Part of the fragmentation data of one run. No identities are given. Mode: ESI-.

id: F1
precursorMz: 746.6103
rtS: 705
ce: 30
mzs: [283.2435, 302.8164, 302.8361, 327.2332, 383.1985, 418.2730, 436.2834, 613.0618, 662.3430, 729.0865]
intensities: [100, 40, 94, 87, 26, 31, 68, 25, 25, 25]

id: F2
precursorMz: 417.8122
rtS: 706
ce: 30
mzs: [59.0670, 62.0799, 202.8238, 226.9624, 239.2962, 257.8918, 296.0256, 302.8365, 389.1015, 409.9787]
intensities: [29, 40, 24, 23, 27, 25, 26, 100, 29, 30]

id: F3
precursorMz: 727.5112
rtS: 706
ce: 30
mzs: [55.0119, 65.0616, 196.2276, 209.9031, 214.9058, 214.9178, 228.7396, 315.3277, 540.1368, 615.9409]
intensities: [38, 44, 48, 42, 96, 100, 41, 42, 53, 44]

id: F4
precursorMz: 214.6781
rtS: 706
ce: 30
mzs: [62.7100, 66.8666, 75.6513, 80.6291, 87.3979, 89.6345, 99.5252, 110.3239, 133.6827, 142.3059]
intensities: [81, 88, 77, 79, 100, 87, 81, 76, 78, 84]

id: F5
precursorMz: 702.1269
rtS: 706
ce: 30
mzs: [62.0751, 96.9149, 131.8826, 137.9745, 253.2171, 302.8198, 302.8402, 483.5645, 490.0097, 531.8295]
intensities: [45, 41, 39, 45, 64, 80, 100, 42, 48, 52]

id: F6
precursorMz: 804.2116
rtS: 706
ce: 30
mzs: [253.2168, 255.2328, 256.2365, 279.2332, 280.2353, 282.2522, 302.8217, 302.8436, 711.3673, 766.4148]
intensities: [43, 53, 25, 95, 100, 35, 69, 44, 23, 23]

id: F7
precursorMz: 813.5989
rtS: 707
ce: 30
mzs: [62.0558, 112.9844, 252.8058, 302.8290, 306.7941, 423.8372, 642.0154, 701.8276, 737.4651, 771.6147]
intensities: [35, 41, 29, 100, 29, 31, 28, 38, 28, 30]

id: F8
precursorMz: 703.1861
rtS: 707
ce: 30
mzs: [79.0518, 79.9668, 100.9306, 131.1732, 154.8547, 279.8059, 302.8236, 302.8422, 555.7189, 648.7484]
intensities: [39, 40, 40, 42, 47, 41, 100, 58, 46, 46]

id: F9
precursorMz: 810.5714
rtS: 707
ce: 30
mzs: [78.9579, 152.9949, 283.2641, 302.8226, 303.2329, 419.2561, 437.2669]
intensities: [18, 45, 100, 6, 25, 14, 10]

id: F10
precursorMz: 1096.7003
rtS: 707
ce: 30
mzs: [115.9779, 181.1355, 217.8303, 224.0473, 245.1453, 302.8249, 333.3936, 397.2999, 626.8939, 706.5090]
intensities: [17, 18, 21, 20, 21, 100, 21, 19, 19, 28]

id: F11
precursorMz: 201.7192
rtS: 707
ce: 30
mzs: [50.0313, 67.8806, 82.0998, 118.0941, 150.9309, 155.0290]
intensities: [88, 82, 80, 88, 100, 90]

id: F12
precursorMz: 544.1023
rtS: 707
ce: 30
mzs: [71.0492, 124.9420, 135.8600, 159.9990, 214.8820, 214.8931, 225.8117, 244.1802, 377.3901, 463.4364]
intensities: [29, 27, 25, 25, 34, 100, 27, 26, 30, 28]

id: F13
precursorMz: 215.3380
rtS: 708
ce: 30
mzs: [62.0631, 189.8190]
intensities: [97, 100]

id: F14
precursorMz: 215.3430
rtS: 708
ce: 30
mzs: [54.0246, 62.0568, 90.0790]
intensities: [79, 100, 92]

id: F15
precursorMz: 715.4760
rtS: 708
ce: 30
mzs: [253.2158, 255.2327, 256.2356, 277.3301, 279.2329, 280.2368, 282.0435, 302.8217, 302.8438, 439.6704]
intensities: [17, 58, 30, 17, 100, 99, 20, 50, 35, 16]

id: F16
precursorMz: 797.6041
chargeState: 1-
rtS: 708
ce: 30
mzs: [241.2169, 288.2923]
intensities: [37, 100]

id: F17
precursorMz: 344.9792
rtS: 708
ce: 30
mzs: [62.0822, 62.0837, 71.0680, 78.0090, 142.8198, 157.9815, 241.1563, 280.9830, 302.8372]
intensities: [31, 26, 27, 24, 28, 27, 24, 83, 100]

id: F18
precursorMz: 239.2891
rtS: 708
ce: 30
mzs: [74.9376, 83.0196, 169.9860, 195.1385, 211.8577, 223.0279, 237.0084]
intensities: [10, 12, 15, 28, 12, 100, 11]

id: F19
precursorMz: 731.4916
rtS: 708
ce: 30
mzs: [224.0680, 241.2171, 242.2200, 255.2328, 256.2366, 267.2328, 268.2361, 281.2490, 282.2522, 302.8260]
intensities: [27, 85, 40, 73, 36, 100, 59, 87, 63, 73]

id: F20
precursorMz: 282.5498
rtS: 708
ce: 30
mzs: [54.9901, 66.0681, 199.1716, 225.2464]
intensities: [78, 88, 100, 80]

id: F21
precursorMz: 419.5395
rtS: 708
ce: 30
mzs: [52.9973, 93.8651, 97.0658, 120.9996, 150.8542, 214.9584, 274.2207, 411.0927]
intensities: [29, 26, 29, 26, 31, 100, 31, 32]

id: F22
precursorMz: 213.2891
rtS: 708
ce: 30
mzs: [52.9707, 61.0104, 68.9945, 110.1065, 117.1452, 158.8947, 158.9034, 163.1131, 168.9885]
intensities: [5, 4, 5, 5, 5, 5, 5, 5, 100]

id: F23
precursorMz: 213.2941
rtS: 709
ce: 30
mzs: [112.9844, 115.0329, 168.9885]
intensities: [5, 4, 100]

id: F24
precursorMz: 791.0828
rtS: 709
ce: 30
mzs: [224.0686, 241.2170, 242.2203, 255.2327, 256.2361, 267.2328, 268.2362, 281.2485, 282.2522, 302.8342]
intensities: [7, 59, 10, 63, 12, 100, 17, 64, 15, 11]

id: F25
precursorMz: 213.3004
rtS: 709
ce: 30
mzs: [62.0862, 168.9885]
intensities: [6, 100]

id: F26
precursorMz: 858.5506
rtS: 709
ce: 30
mzs: [62.0777, 112.9845, 158.9417, 285.1348, 302.8192, 302.8400, 473.6723, 624.3129, 702.4999, 766.5887]
intensities: [50, 69, 41, 37, 84, 100, 40, 38, 54, 43]

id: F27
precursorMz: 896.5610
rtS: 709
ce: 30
mzs: [112.9845, 119.9744, 191.9867, 243.1384, 302.8366, 411.1718, 820.8969, 883.9633]
intensities: [43, 23, 24, 26, 100, 26, 32, 32]

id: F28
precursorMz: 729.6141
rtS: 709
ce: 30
mzs: [62.0573, 107.9354, 302.8289, 312.0345, 371.0301]
intensities: [21, 21, 100, 26, 22]

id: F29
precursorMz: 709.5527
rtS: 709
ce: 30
mzs: [62.0750, 105.0731, 123.8462, 241.2169, 288.2923, 302.8238, 702.2923]
intensities: [42, 26, 21, 40, 100, 97, 31]

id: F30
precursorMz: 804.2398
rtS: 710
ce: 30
mzs: [62.0744, 253.2180, 254.2209, 255.2339, 279.2330, 280.2365, 281.2497, 282.2526, 302.8307, 789.9042]
intensities: [29, 34, 27, 45, 77, 62, 39, 34, 100, 29]

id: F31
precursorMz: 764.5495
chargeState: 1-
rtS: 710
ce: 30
mzs: [168.0425, 227.2013, 241.2170, 255.2328, 259.2419, 281.2484, 302.8254, 303.2327]
intensities: [6, 5, 100, 68, 5, 19, 8, 29]

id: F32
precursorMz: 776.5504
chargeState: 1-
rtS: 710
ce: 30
mzs: [253.2171, 255.2328, 269.2489, 281.2484, 283.2429, 302.8267, 327.2333]
intensities: [100, 55, 20, 8, 8, 9, 8]

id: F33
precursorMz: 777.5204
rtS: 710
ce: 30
mzs: [253.2170, 254.2204, 255.2328, 256.2367, 269.2480, 270.2516, 282.2515, 283.2428, 302.8348, 354.7878]
intensities: [100, 71, 57, 39, 28, 14, 10, 12, 10, 8]

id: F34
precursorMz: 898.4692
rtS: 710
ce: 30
mzs: [302.8268, 529.9798, 537.1178, 610.3099, 632.0655, 636.1504, 701.1186, 707.1876, 762.8350]
intensities: [100, 28, 27, 28, 31, 33, 33, 28, 32]

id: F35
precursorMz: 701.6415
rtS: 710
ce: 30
mzs: [61.9573, 98.9982, 125.9945, 168.0420, 283.7349, 302.8257, 368.4039, 374.3949, 482.9085, 527.0949]
intensities: [100, 88, 89, 80, 88, 93, 83, 81, 89, 96]

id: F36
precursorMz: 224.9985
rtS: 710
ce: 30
mzs: [61.9425, 62.0713, 111.0051, 180.9875, 181.9989, 189.0100, 224.9984]
intensities: [20, 30, 100, 22, 22, 19, 92]

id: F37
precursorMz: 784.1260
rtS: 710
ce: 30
mzs: [139.8671, 146.9275, 302.8199, 302.8411, 381.3752, 702.8900]
intensities: [31, 33, 52, 100, 32, 63]

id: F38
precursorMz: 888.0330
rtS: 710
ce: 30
mzs: [62.0905, 78.9580, 194.2042, 241.0109, 281.2492, 302.8347, 307.2646, 326.1656, 417.1348, 702.9354]
intensities: [25, 21, 24, 44, 67, 100, 80, 22, 21, 22]

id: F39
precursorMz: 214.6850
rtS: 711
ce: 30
mzs: [56.7051, 75.6905, 89.5371, 98.8984, 157.1309, 176.5063]
intensities: [73, 77, 92, 100, 82, 88]

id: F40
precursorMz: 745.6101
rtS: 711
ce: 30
mzs: [62.0802, 80.8712, 302.8200, 302.8405, 331.7249, 346.8821, 513.3441, 556.7109, 642.9877, 702.6836]
intensities: [66, 44, 67, 100, 41, 41, 46, 41, 39, 80]

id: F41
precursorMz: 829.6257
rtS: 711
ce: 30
mzs: [168.0421, 255.2327, 256.2360, 279.2331, 280.2363, 281.2480, 282.2516, 302.8344, 305.2484, 306.2518]
intensities: [8, 44, 22, 19, 16, 12, 6, 9, 100, 75]

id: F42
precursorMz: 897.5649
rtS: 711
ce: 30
mzs: [208.0788, 212.9361, 302.8327, 308.1551, 400.7593, 470.7179, 512.9756, 539.9011, 567.8540, 568.5241]
intensities: [22, 100, 27, 18, 21, 19, 19, 20, 20, 20]

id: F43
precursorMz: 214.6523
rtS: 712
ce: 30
mzs: [62.0665, 67.9941, 71.0174, 99.1210, 164.0748]
intensities: [95, 100, 96, 82, 90]

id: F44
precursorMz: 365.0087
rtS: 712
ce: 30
mzs: [54.0820, 102.0210, 103.8684, 177.9264, 212.0882, 302.8280]
intensities: [14, 13, 15, 15, 100, 34]

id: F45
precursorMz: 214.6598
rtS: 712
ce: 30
mzs: [61.9685, 62.0181, 79.0171, 96.0818, 145.1313]
intensities: [100, 82, 78, 77, 79]

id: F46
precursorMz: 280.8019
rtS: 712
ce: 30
mzs: [64.9551, 106.1294, 122.1177, 209.2160, 214.9019]
intensities: [22, 25, 26, 25, 100]

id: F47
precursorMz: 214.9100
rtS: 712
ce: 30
mzs: [57.9313, 144.8594, 189.1967]
intensities: [93, 89, 100]

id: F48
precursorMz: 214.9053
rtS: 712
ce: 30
mzs: [56.9814, 62.0547, 65.0979]
intensities: [97, 100, 80]

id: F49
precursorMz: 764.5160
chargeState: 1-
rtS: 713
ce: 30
mzs: [62.0868, 227.2007, 241.2169, 255.2327, 281.2481, 283.2628, 302.8218, 302.8432, 303.2327, 702.5848]
intensities: [5, 6, 100, 78, 28, 6, 13, 7, 41, 5]

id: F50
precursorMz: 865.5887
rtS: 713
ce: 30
mzs: [61.9560, 74.0665, 85.8725, 112.9846, 232.2463, 314.7209, 407.2305, 544.5441, 653.3013, 759.7985]
intensities: [35, 31, 35, 100, 37, 33, 34, 32, 39, 36]

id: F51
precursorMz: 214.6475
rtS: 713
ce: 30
mzs: [50.0212, 204.2126]
intensities: [100, 89]

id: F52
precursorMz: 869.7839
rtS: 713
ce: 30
mzs: [62.0638, 102.9372, 126.0106, 147.9524, 302.8387, 360.8327, 376.7278, 617.0986, 701.2343, 781.2520]
intensities: [37, 36, 36, 35, 100, 39, 38, 39, 79, 35]

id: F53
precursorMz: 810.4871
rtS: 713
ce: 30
mzs: [78.9579, 152.9949, 283.2641, 302.8223, 303.2330, 419.2558, 437.2675, 702.7234]
intensities: [19, 45, 100, 10, 29, 15, 8, 4]

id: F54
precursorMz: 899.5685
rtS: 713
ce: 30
mzs: [128.0134, 241.2036, 302.8238, 443.5311, 444.0742, 573.2151, 614.7663, 672.1345, 701.2091, 838.3645]
intensities: [30, 34, 100, 40, 32, 30, 34, 46, 42, 35]

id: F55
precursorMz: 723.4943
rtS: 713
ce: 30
mzs: [62.0578, 69.0232, 152.9947, 185.9329, 293.0004, 302.8288, 312.1677, 323.7597, 602.2583, 701.1511]
intensities: [26, 29, 27, 26, 31, 100, 26, 30, 26, 30]

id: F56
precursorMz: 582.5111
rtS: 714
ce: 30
mzs: [52.0346, 70.9402, 119.0625, 143.9472, 194.8867, 302.8339, 377.3761, 393.7066, 395.0701, 516.1565]
intensities: [15, 18, 17, 17, 15, 100, 18, 20, 16, 20]

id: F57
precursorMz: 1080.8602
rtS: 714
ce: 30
mzs: [210.0844, 241.7526, 296.2447, 302.8282, 630.5345, 705.9144, 762.8482]
intensities: [20, 20, 22, 100, 20, 26, 18]

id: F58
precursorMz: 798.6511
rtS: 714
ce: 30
mzs: [212.9382, 241.2169, 242.2202, 288.2924, 289.2958]
intensities: [6, 38, 20, 100, 70]

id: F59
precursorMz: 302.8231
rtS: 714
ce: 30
mzs: [52.0210, 62.0815, 92.9731, 136.0769, 150.1643]
intensities: [45, 100, 62, 48, 53]

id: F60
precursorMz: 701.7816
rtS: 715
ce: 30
mzs: [98.9480, 212.2030, 212.2159, 266.0998, 302.8260, 375.2753, 377.3677, 523.7286, 533.6371, 665.2396]
intensities: [27, 78, 100, 26, 41, 26, 27, 26, 29, 30]

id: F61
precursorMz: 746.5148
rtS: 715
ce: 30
mzs: [62.0541, 137.1189, 173.0643, 242.0548, 302.8300, 313.9823]
intensities: [25, 20, 22, 22, 100, 22]

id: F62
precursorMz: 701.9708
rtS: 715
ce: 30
mzs: [236.9620, 241.2166, 255.2312, 267.2327, 281.2487, 302.8271, 406.2150, 439.6578, 480.8408, 640.1523]
intensities: [22, 29, 25, 45, 34, 100, 22, 31, 24, 23]

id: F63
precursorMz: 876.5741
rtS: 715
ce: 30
mzs: [62.0894, 116.0656, 145.1319, 204.8137, 272.9914, 284.7549, 302.8252, 546.5895, 688.2962, 764.1639]
intensities: [29, 26, 27, 29, 25, 27, 100, 28, 33, 25]

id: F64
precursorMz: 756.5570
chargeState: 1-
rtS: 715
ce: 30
mzs: [62.0641, 255.0169, 267.2328, 281.2486, 302.8329, 397.0852, 510.1394, 702.3467]
intensities: [11, 8, 100, 65, 38, 9, 9, 12]

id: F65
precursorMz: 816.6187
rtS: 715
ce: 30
mzs: [168.0425, 253.2176, 267.2329, 279.2336, 281.2485, 302.8295]
intensities: [7, 7, 97, 6, 100, 11]

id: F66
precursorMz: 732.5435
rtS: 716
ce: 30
mzs: [114.0815, 118.0914, 130.0683, 241.2999, 267.2330, 268.2363, 302.8304, 407.3520, 703.2153, 703.2756]
intensities: [21, 20, 21, 21, 30, 50, 100, 21, 20, 28]

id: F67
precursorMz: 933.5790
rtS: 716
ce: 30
mzs: [85.0496, 112.9847, 215.9412, 302.8365, 322.0829, 351.7088, 464.0406, 561.0073, 701.4229, 731.3348]
intensities: [38, 56, 31, 100, 34, 32, 32, 34, 48, 37]

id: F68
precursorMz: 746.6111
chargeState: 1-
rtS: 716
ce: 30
mzs: [80.9675, 189.8639, 225.1093, 302.8285, 303.2545, 312.2305, 365.4384, 701.1620]
intensities: [26, 23, 26, 100, 23, 24, 26, 44]

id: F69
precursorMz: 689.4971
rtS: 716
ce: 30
mzs: [77.8986, 153.1714, 224.1627, 225.8322, 287.1138, 302.8315, 320.8097, 414.2295, 587.2460]
intensities: [13, 13, 14, 14, 14, 100, 15, 13, 14]

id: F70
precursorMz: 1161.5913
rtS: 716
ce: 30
mzs: [88.9741, 166.7917, 302.8275, 345.0892, 433.2900, 475.2473, 707.4241, 863.1400, 873.4522, 1015.1196]
intensities: [17, 18, 100, 17, 20, 18, 39, 21, 22, 24]

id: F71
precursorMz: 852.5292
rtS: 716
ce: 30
mzs: [168.0423, 255.2330, 257.2267, 283.2641, 301.2173, 302.8179, 302.8391, 303.2325, 329.2485, 702.8062]
intensities: [15, 14, 31, 100, 97, 13, 20, 13, 16, 9]

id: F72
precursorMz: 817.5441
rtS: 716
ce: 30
mzs: [168.0417, 233.2473, 267.2329, 268.2362, 279.2327, 281.2485, 282.2517, 302.8397, 306.0583, 702.0382]
intensities: [7, 7, 100, 53, 8, 78, 52, 17, 8, 9]

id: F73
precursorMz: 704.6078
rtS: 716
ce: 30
mzs: [76.0818, 241.2169, 246.8410, 255.2319, 302.8232, 302.8438, 371.0790, 479.2334, 665.3092, 702.0150]
intensities: [40, 100, 40, 73, 83, 79, 38, 38, 39, 41]

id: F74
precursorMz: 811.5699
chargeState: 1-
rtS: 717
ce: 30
mzs: [78.9578, 152.9947, 283.2637, 284.2677, 302.8185, 302.8395, 303.2316, 304.2357, 420.2598, 437.2673]
intensities: [37, 92, 100, 93, 33, 56, 41, 35, 29, 34]

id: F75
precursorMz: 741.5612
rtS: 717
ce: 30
mzs: [140.0107, 255.2330, 256.2359, 279.2328, 280.2362, 281.2484, 282.2518, 302.8210, 305.2481, 306.2518]
intensities: [13, 34, 28, 79, 54, 43, 20, 11, 100, 83]

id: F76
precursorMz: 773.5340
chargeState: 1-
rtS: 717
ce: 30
mzs: [62.0884, 279.2329, 281.2477, 282.6972, 283.2636, 302.8188, 302.8399, 528.5956, 543.0883, 702.9672]
intensities: [27, 100, 35, 19, 24, 44, 41, 19, 18, 25]

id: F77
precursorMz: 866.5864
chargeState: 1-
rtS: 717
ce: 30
mzs: [62.0659, 62.0675, 120.9526, 125.0853, 155.0055, 302.8281, 599.7584, 702.0471, 702.1074, 814.1132]
intensities: [27, 31, 27, 28, 29, 100, 29, 31, 28, 30]

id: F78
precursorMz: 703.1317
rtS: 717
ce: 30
mzs: [128.1296, 241.2171, 242.2199, 255.2330, 256.2360, 267.2332, 268.2369, 281.2474, 302.8195, 302.8408]
intensities: [28, 63, 30, 28, 50, 100, 70, 37, 32, 58]

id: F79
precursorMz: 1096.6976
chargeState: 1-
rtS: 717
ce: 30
mzs: [89.0231, 101.0233, 125.0231, 179.0552, 190.1151, 302.8284, 317.9691, 327.0092, 371.1987, 862.7521]
intensities: [26, 34, 25, 35, 26, 100, 26, 27, 25, 30]

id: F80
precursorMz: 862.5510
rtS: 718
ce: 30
mzs: [62.0862, 114.0279, 302.8269, 302.8456, 703.3552, 710.0322, 712.8808, 721.5375, 745.4957, 839.3640]
intensities: [32, 25, 100, 25, 32, 26, 27, 28, 25, 28]

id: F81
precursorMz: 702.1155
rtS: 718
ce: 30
mzs: [241.2173, 253.2353, 255.2323, 257.1729, 267.2328, 281.2486, 302.8282, 314.8184, 377.2722, 479.9946]
intensities: [38, 7, 48, 7, 100, 49, 36, 6, 8, 7]

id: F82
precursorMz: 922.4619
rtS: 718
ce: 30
mzs: [112.9844, 168.7906, 302.8255, 417.6978, 421.0925, 577.1251, 701.5467, 702.6557, 819.0364]
intensities: [35, 31, 100, 26, 26, 31, 31, 45, 29]

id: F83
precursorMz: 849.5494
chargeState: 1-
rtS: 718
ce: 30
mzs: [93.9247, 115.9063, 142.8893, 215.1240, 224.0474, 231.0646, 236.7520, 802.6137]
intensities: [30, 31, 38, 100, 31, 26, 27, 33]

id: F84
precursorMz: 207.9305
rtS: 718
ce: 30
mzs: [50.9960, 62.0765, 94.0964, 111.9217, 159.0935]
intensities: [80, 100, 88, 90, 92]

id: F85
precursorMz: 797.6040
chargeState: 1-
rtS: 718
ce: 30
mzs: [241.2170, 288.2923]
intensities: [34, 100]

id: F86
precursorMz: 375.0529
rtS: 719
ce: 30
mzs: [60.9398, 62.0663, 96.0512, 237.8863, 302.8369, 309.0414, 329.0468, 355.0242]
intensities: [63, 60, 59, 61, 100, 86, 76, 60]

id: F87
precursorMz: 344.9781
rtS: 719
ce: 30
mzs: [52.0569, 126.0739, 212.9303, 212.9424, 280.9826, 302.8272, 311.1211, 318.1206, 324.9868, 330.2543]
intensities: [28, 31, 67, 88, 100, 40, 27, 28, 29, 32]

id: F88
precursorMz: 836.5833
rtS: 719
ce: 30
mzs: [78.9577, 152.9948, 201.1403, 213.0904, 213.1026, 283.2645, 302.8388, 329.2483, 591.5993, 660.4102]
intensities: [28, 51, 13, 15, 54, 100, 17, 25, 12, 12]

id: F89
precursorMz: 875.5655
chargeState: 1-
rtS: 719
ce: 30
mzs: [81.0505, 213.0592, 213.0712, 281.2480, 302.8340, 646.7164, 735.9807, 752.9023, 859.5808, 862.0035]
intensities: [29, 42, 100, 50, 34, 36, 30, 29, 31, 31]

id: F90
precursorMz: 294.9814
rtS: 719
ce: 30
mzs: [108.0089, 213.0515, 230.9856, 249.7582]
intensities: [25, 100, 80, 28]

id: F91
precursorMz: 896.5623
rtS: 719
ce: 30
mzs: [90.8731, 112.9844, 188.1181, 232.8716, 265.9169, 277.9034, 302.8184, 302.8394, 697.0414, 702.0156]
intensities: [39, 57, 41, 35, 41, 37, 64, 100, 40, 72]

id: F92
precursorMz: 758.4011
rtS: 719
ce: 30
mzs: [62.0546, 94.0596, 234.2339, 300.0469, 302.8328, 355.4370, 357.9352, 531.4811, 557.0110, 701.7275]
intensities: [26, 27, 28, 29, 100, 25, 26, 25, 27, 41]

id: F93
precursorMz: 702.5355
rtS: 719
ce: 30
mzs: [140.0108, 196.0374, 241.2175, 253.2168, 255.2327, 267.2328, 281.2482, 302.8316]
intensities: [5, 6, 14, 4, 36, 100, 24, 11]

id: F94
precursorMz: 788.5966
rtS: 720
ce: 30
mzs: [283.2450, 284.2677, 302.8302, 348.1853, 414.1210, 442.4753, 557.4778, 650.6552, 689.2216, 702.4792]
intensities: [24, 26, 100, 28, 27, 27, 30, 31, 28, 42]

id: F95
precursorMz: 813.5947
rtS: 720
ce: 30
mzs: [112.9844, 302.8200, 302.8408, 350.8170, 447.9776, 453.9188, 473.7906, 702.5057]
intensities: [100, 77, 87, 47, 47, 47, 47, 72]

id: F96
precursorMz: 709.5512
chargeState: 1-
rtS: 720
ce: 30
mzs: [58.8987, 241.2169, 288.2922, 302.8206, 302.8406, 318.3029, 371.7030, 396.0807, 624.7260, 703.0054]
intensities: [5, 35, 100, 7, 8, 4, 4, 4, 4, 7]

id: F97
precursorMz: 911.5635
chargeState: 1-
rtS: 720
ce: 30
mzs: [77.0875, 100.1276, 156.9458, 274.0959, 302.8223, 302.8422, 701.4434]
intensities: [41, 41, 43, 42, 83, 100, 62]

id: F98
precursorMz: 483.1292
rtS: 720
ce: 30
mzs: [107.8927, 129.8676, 153.0869, 200.9072, 266.7893, 302.8199, 302.8408, 337.9177]
intensities: [33, 33, 31, 42, 40, 100, 79, 32]

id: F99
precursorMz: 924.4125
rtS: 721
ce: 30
mzs: [105.8876, 120.1348, 250.1083, 302.8314, 476.7023, 586.3705, 769.4728]
intensities: [19, 20, 21, 100, 22, 22, 27]

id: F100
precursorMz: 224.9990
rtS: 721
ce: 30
mzs: [106.9840, 111.0052, 130.9914, 140.8853, 148.1501, 181.0080, 224.9988]
intensities: [16, 100, 23, 22, 17, 49, 61]

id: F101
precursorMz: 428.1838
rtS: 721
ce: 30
mzs: [59.0753, 113.1525, 126.9256, 139.1696, 237.1395, 302.8287, 319.3760, 333.4025, 377.0370, 389.0232]
intensities: [41, 48, 48, 45, 45, 100, 43, 42, 43, 41]

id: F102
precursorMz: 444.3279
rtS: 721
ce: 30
mzs: [119.0361, 120.0322, 210.9080, 210.9209, 302.8328, 390.0802]
intensities: [17, 17, 100, 91, 63, 18]

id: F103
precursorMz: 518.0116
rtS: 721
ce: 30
mzs: [99.0835, 146.9832, 169.0313, 213.2289, 255.1270, 296.6965, 302.8335, 337.7042, 343.1285, 402.4695]
intensities: [20, 21, 19, 100, 23, 21, 32, 21, 19, 21]

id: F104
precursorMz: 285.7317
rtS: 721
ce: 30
mzs: [79.9315, 97.9577, 98.0496, 138.1734, 154.1842, 213.2205, 213.2318]
intensities: [17, 18, 19, 19, 23, 100, 21]

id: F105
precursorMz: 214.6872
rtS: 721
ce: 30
mzs: [62.0649, 73.9299, 164.8185]
intensities: [100, 76, 84]

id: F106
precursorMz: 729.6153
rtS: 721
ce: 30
mzs: [59.9969, 122.9646, 146.9668, 267.2329, 268.2367, 281.2484, 282.2521, 302.8873, 526.7160, 701.8385]
intensities: [12, 13, 12, 100, 63, 45, 41, 16, 14, 13]

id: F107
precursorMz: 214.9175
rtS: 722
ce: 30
mzs: [51.9848, 95.9885]
intensities: [90, 100]

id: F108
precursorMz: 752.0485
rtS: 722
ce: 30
mzs: [62.0728, 62.0744, 134.9034, 161.8571, 225.8609, 302.8266, 344.9812, 656.2717, 702.3373]
intensities: [24, 27, 20, 24, 22, 100, 28, 27, 34]

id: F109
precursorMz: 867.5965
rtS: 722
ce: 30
mzs: [85.0218, 151.0401, 213.7825, 277.3350, 279.1671, 302.8241, 348.4172, 556.1942, 701.9241]
intensities: [23, 32, 24, 26, 28, 100, 30, 28, 34]

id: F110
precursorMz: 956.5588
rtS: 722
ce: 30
mzs: [136.9403, 160.0015, 302.8298, 317.8606, 318.8355, 420.7077, 429.5226, 515.6699, 702.1484, 903.5066]
intensities: [19, 21, 100, 23, 19, 19, 22, 21, 22, 26]

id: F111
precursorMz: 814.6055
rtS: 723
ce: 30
mzs: [62.0558, 112.9845, 156.1962, 188.9910, 296.8571, 302.8290, 312.9864, 382.3069, 536.1819, 682.7180]
intensities: [39, 40, 26, 29, 27, 100, 28, 26, 27, 30]

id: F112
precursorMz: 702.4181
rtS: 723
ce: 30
mzs: [140.0107, 214.9044, 241.2177, 253.2171, 255.2327, 267.2328, 269.2481, 281.2485]
intensities: [5, 9, 6, 15, 34, 100, 4, 11]

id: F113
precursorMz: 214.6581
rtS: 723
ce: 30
mzs: [62.0629, 84.9852, 91.0133, 96.1202]
intensities: [100, 68, 73, 71]

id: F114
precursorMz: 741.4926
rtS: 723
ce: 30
mzs: [61.9795, 140.0107, 255.2330, 256.2362, 279.2327, 280.2367, 281.2487, 282.2519, 305.2483, 306.2520]
intensities: [6, 9, 44, 25, 25, 11, 17, 8, 100, 75]

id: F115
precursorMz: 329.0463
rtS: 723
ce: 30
mzs: [51.0795, 61.9773, 127.0030, 279.2840, 302.8286, 327.0088]
intensities: [60, 52, 61, 59, 100, 62]

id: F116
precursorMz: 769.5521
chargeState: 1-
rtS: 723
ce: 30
mzs: [102.0038, 255.2330, 262.9675, 302.8228, 304.7225, 305.2484, 306.2519, 307.2565, 362.8319, 702.0455]
intensities: [24, 35, 26, 85, 27, 100, 97, 39, 26, 35]

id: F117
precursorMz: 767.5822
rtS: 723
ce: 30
mzs: [140.0108, 214.9002, 214.9112, 281.2485, 282.2519, 305.2484, 306.2517]
intensities: [9, 5, 9, 44, 31, 100, 91]

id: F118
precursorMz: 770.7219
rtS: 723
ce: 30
mzs: [88.9485, 91.0362, 302.8216, 302.8442, 464.0407, 485.7010, 559.6258, 575.0685, 581.1901, 615.3976]
intensities: [33, 35, 100, 54, 38, 38, 41, 38, 37, 37]

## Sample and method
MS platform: Thermo Q Exactive HF-X Orbitrap
Study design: Hep3B liver cells expressing wild type or I148M mutant PNPLA3 were grown with or without oleic acid to study effects on the cellular lipidome. The design crosses genotype with oleic acid supplementation, with three biological replicates and technical injections each.
Run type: pooled QC
Method: data-dependent MS2, negative mode
Sample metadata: material: Hep3B Cells; chromatography: Reversed phase; Thermo Accucore C30 (150 x 2.1mm,2.6um)
Project: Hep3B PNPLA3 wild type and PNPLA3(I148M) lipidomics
